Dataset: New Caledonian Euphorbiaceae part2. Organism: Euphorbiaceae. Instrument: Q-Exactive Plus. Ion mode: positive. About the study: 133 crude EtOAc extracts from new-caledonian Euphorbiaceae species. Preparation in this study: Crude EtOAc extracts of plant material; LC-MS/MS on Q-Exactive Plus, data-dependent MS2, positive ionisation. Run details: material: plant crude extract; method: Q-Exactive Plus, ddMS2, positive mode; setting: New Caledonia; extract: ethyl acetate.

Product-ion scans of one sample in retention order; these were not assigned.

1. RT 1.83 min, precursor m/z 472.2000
121.0319:999 307.1171:524 300.1338:315 308.1212:262 346.1399:255 328.1299:249 329.1335:204 215.1063:172 347.1440:98 272.1386:93

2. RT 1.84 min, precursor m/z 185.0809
185.0807:999 139.0753:185 125.0598:156 111.0804:45 81.0704:41 109.0648:21 97.0286:20 79.0547:20 134.9196:17 117.9795:16

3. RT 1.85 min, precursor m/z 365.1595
273.1476:999 301.1429:781 255.1376:373 215.1068:363 227.1433:350 209.1321:347 187.1117:344 283.1335:337 237.1273:291 157.1012:270

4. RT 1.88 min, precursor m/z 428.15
121.0320:999 307.1174:518 308.1207:181 61.0113:169 346.1409:146 300.1352:134 254.1290:108 215.1063:104 272.1398:96 253.1225:89

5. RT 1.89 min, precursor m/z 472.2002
121.0319:999 64.0301:734 307.1168:588 346.1394:230 328.1304:186 393.8716:94 300.1362:91 272.1390:85 299.1277:80 347.1466:77

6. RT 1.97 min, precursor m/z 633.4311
633.4309:999 469.2532:7 176.2224:7 78.9044:7 97.9483:6

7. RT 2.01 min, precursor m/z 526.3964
114.0915:999 227.1749:236 228.1591:183 340.2580:89 244.2017:89 341.2419:86 209.1642:77 357.2857:54 131.1176:48 339.2751:46

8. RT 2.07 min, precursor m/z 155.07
113.9638:999 155.0701:616 72.9376:535 131.9742:233 90.9480:151 95.0494:39 67.0548:30 110.0717:27 114.9663:22 64.8851:20

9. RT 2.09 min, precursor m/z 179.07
179.0703:999 134.9560:616 150.9509:445 157.0108:265 174.9847:253 61.0113:189 152.9665:180 79.0217:105 168.9616:77 155.9745:63

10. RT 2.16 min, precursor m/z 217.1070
157.0109:999 155.0701:414 111.0443:272 173.0807:152 61.0113:132 217.1052:94 83.0495:73 138.9999:64 101.0600:57 174.9848:46

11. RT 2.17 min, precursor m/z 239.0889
239.0886:999 89.0599:109 95.0857:105 61.0110:86 158.1542:86 202.1308:75 123.0804:74 186.8572:59 109.1019:58 194.9207:58

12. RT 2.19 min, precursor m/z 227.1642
57.0706:999 153.0909:286 85.0651:99 209.1528:87 107.0856:84 125.0963:83 167.0039:74 81.0703:65 114.0917:65 167.1065:45

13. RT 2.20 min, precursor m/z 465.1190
465.1186:999 159.0084:133 114.0914:22 371.1109:8 228.1592:7 366.1987:6 104.8636:5

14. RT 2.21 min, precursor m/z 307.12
307.1172:999 114.0915:434 63.9988:35 96.0809:26 228.1591:23 209.1642:21 115.0952:18 69.0703:13 226.1910:12 227.1754:10

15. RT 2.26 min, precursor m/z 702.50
701.4930:999 702.4959:764

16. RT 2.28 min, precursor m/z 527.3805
114.0916:999 228.1593:413 341.2428:178 245.1858:97 209.1648:87 227.1753:86 358.2699:70 340.2591:65 96.0811:56 322.2481:45

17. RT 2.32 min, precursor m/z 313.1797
227.1065:999 313.1795:574 99.0808:443 295.1692:311 214.0987:170 253.1221:130 215.1066:125 57.0342:115 228.1095:104 241.1221:79

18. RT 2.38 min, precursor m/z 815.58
815.5800:999 65.9389:15

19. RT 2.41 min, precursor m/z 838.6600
114.0915:999 209.1646:745 322.2482:734 228.1591:482 435.3328:429 341.2434:378 793.5981:350 792.5963:328 548.4167:265 226.1907:230

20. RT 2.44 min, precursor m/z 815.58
815.5796:999 305.1880:7 607.3462:6 66.9048:6 398.6721:6 522.5491:6 81.0346:6 94.1251:6 78.8817:6

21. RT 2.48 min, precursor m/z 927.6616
927.6616:999

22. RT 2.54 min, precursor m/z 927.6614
927.6612:999 466.5516:6 365.2742:6 753.1337:5 332.9333:5 552.6058:5

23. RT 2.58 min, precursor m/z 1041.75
1041.7478:999 1040.7454:839 1040.2869:7

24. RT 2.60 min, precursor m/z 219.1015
189.0909:999 174.0674:462 201.0910:388 219.1014:362 131.0855:342 159.0803:283 157.0646:180 159.0063:140 141.0698:139 129.0700:138

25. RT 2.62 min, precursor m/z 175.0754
147.0803:999 91.0546:685 175.0752:535 132.0569:256 117.0700:224 160.0518:170 119.0857:150 115.0543:107 107.0493:106 148.0837:75

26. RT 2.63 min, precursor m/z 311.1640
227.1064:999 311.1636:500 283.1689:290 293.1534:229 241.1224:182 253.1215:176 228.1097:113 114.0915:112 264.1125:71 97.0653:67

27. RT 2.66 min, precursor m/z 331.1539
151.0752:999 137.0595:891 227.1066:724 189.0908:336 85.0653:333 195.0802:315 163.0747:300 255.1015:294 253.0856:285 253.1217:283

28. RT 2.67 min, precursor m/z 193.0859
175.0751:999 147.0802:275 193.0857:179 176.0785:85 137.0596:72 91.0545:47 175.1109:28 147.1162:25 135.0441:24 61.0112:23

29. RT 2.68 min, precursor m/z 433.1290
433.1287:999 143.0136:268 353.1354:183 114.0915:89 311.0887:60 64.0564:42 339.1192:37 355.1149:36 354.1383:24 418.1045:24

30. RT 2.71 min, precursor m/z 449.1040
114.0916:999 115.0948:83 228.7396:73 449.1050:70 96.0815:69 212.1868:63 238.2561:62 92.0823:55 79.0217:54
